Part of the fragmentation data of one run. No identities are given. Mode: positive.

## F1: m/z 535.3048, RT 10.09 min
- 535.305[100]
- 533.393[16]
- 533.282[4]
- 532.367[9]
- 516.398[4]
- 497.280[6]
- 475.309[5]
- 340.228[4]
- 313.886[4]
- 189.159[3]
- 135.081[4]
- 132.101[10]
- 119.088[12]
- 86.096[8]

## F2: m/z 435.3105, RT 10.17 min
- 435.311[100]
- 433.301[2]
- 422.343[2]
- 416.357[3]
- 415.335[3]
- 367.800[2]
- 345.234[2]
- 342.308[2]
- 317.297[2]
- 179.149[3]
- 159.099[2]
- 123.122[3]
- 117.085[2]
- 81.067[2]

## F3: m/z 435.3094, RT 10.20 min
- 435.310[100]
- 433.364[3]
- 433.309[5]
- 417.376[3]
- 415.343[5]
- 356.320[4]
- 340.327[4]
- 279.235[4]
- 277.172[4]
- 257.147[4]
- 215.018[4]
- 191.179[3]
- 149.133[3]
- 95.084[7]

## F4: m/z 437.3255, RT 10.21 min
- 437.326[100]
- 435.376[4]
- 435.309[59]
- 421.871[3]
- 381.192[3]
- 345.202[5]
- 329.140[3]
- 301.233[3]
- 291.304[3]
- 270.186[3]
- 265.154[3]
- 213.159[5]
- 111.048[3]
- 96.089[3]

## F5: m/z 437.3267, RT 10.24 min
- 437.326[76]
- 435.310[100]
- 435.253[6]
- 435.190[5]
- 405.340[5]
- 399.247[4]
- 363.195[4]
- 345.211[5]
- 343.660[6]
- 129.071[4]

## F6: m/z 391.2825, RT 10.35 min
- 391.284[100]
- 389.287[15]
- 389.167[11]
- 372.206[12]
- 371.706[20]
- 367.206[14]
- 311.839[13]
- 264.211[11]
- 258.151[11]
- 213.175[17]
- 189.170[15]
- 155.017[17]
- 123.108[13]
- 121.062[12]

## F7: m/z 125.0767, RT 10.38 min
- 116.971[100]
- 102.972[69]

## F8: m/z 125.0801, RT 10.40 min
- 121.958[40]
- 116.973[85]
- 84.958[100]
- 83.059[53]
- 80.049[64]

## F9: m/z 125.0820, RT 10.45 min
- 125.084[100]
- 122.019[15]
- 116.970[15]
- 102.012[25]
- 84.949[25]
- 84.045[23]
- 83.061[22]

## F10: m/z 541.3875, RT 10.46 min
- 541.391[100]
- 539.371[33]
- 539.297[8]
- 538.416[7]
- 538.296[12]
- 504.423[5]
- 352.262[5]
- 318.224[10]
- 288.172[5]
- 282.283[12]
- 262.167[6]
- 215.141[6]
- 205.125[5]
- 140.063[5]

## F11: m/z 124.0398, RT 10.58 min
- 124.039[100]
- 99.027[3]

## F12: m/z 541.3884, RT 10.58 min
- 541.386[100]
- 539.377[31]
- 538.363[5]
- 523.370[5]
- 425.316[4]
- 356.069[7]
- 318.220[6]
- 300.070[5]
- 266.998[4]
- 262.159[6]
- 260.143[4]
- 189.127[4]
- 142.027[4]
- 121.103[4]

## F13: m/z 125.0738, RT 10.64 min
- 119.955[86]
- 116.971[64]
- 107.059[93]
- 83.055[100]
- 80.047[57]

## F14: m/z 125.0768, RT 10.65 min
- 125.075[100]
- 116.971[23]
- 116.946[32]
- 115.964[22]
- 77.037[25]

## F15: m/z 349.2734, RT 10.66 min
- 349.270[100]
- 347.258[6]
- 337.172[8]
- 325.177[7]
- 317.120[7]
- 313.224[7]
- 167.112[10]

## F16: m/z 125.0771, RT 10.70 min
- 125.076[100]
- 96.041[15]
- 84.959[22]
- 84.052[18]
- 83.058[12]
- 80.047[20]

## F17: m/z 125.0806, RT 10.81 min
- 125.081[100]
- 84.958[14]
- 84.044[15]
- 83.058[12]
- 79.035[16]

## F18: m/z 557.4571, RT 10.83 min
- 557.451[100]
- 555.431[19]
- 555.397[30]
- 554.447[11]
- 554.398[20]
- 539.441[12]
- 378.291[12]
- 321.282[10]
- 283.255[10]
- 279.232[10]
- 265.214[12]
- 185.098[8]
- 149.133[20]
- 95.086[21]

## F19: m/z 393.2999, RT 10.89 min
- 393.299[100]
- 391.306[21]
- 391.195[9]
- 391.102[7]
- 375.326[10]
- 375.297[8]
- 353.300[8]
- 263.231[8]
- 239.095[8]
- 223.114[8]
- 200.037[8]
- 173.135[9]
- 135.117[7]
- 95.085[10]

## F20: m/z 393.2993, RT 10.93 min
- 393.299[100]
- 391.297[9]
- 391.271[13]
- 373.294[12]
- 365.243[13]
- 354.737[9]
- 345.711[14]
- 336.155[14]
- 304.129[9]
- 196.071[9]
- 185.157[8]
- 171.117[13]
- 149.131[8]
- 106.065[9]

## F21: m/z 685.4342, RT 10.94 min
- 685.438[100]
- 683.523[10]
- 683.469[6]
- 683.403[8]
- 682.515[8]
- 682.477[7]
- 647.446[7]
- 584.464[5]
- 554.474[6]
- 543.411[7]
- 353.255[7]
- 173.110[5]
- 133.087[6]
- 95.084[5]

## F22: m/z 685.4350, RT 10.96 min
- 685.435[100]
- 683.513[14]
- 683.474[9]
- 683.432[13]
- 682.511[15]
- 682.412[8]
- 682.105[7]
- 493.417[6]
- 430.732[6]
- 318.224[7]
- 231.180[7]
- 191.159[6]
- 170.112[6]
- 117.050[6]

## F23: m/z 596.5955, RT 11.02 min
- 596.594[100]
- 594.424[19]
- 593.474[14]
- 593.434[20]
- 593.305[10]
- 579.435[11]
- 577.491[11]
- 577.340[11]
- 328.320[25]
- 310.308[18]
- 300.288[50]
- 282.279[14]
- 97.102[10]
- 81.069[10]

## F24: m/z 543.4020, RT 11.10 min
- 543.403[100]
- 541.542[6]
- 541.388[78]
- 540.395[5]
- 540.368[4]
- 414.967[5]
- 383.291[4]
- 313.190[5]
- 251.195[4]
- 245.154[5]
- 193.130[5]
- 180.078[7]
- 163.072[8]
- 95.082[4]

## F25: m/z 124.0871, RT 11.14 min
- 124.088[100]
- 74.954[2]

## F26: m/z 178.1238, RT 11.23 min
- 178.121[100]
- 165.093[12]
- 159.096[10]
- 152.122[7]
- 150.081[23]
- 133.102[10]
- 119.047[25]

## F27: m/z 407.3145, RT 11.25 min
- 407.314[100]
- 405.387[5]
- 405.299[14]
- 384.837[2]
- 323.149[3]
- 264.261[2]
- 260.131[2]
- 254.130[2]
- 225.193[4]
- 223.122[2]
- 207.032[3]
- 206.136[4]
- 176.070[2]
- 91.055[4]

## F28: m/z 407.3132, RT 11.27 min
- 407.311[100]
- 405.302[15]
- 405.260[2]
- 391.360[3]
- 369.385[3]
- 359.158[2]
- 347.244[2]
- 337.180[2]
- 313.147[2]
- 263.103[2]
- 195.123[2]
- 149.135[2]
- 136.993[3]
- 109.102[3]

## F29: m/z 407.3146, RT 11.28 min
- 407.313[100]
- 405.333[10]
- 405.298[26]
- 405.263[7]
- 403.692[3]
- 403.259[4]
- 383.212[4]
- 353.168[4]
- 334.380[6]
- 225.065[6]
- 173.097[4]
- 140.150[4]
- 130.083[4]
- 99.080[7]

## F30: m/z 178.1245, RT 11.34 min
- 178.126[100]
- 153.932[8]
- 120.052[5]
- 119.050[13]

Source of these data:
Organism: Mus musculus
Acquired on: maXis
Strain: C57Bl/6
Treatment: high-fat diet
Time: 11 months
Extract: ethanol-water (9:1)
Health: NASH, obese, no IgM
Method: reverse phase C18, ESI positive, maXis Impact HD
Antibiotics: none
Material: feces
Data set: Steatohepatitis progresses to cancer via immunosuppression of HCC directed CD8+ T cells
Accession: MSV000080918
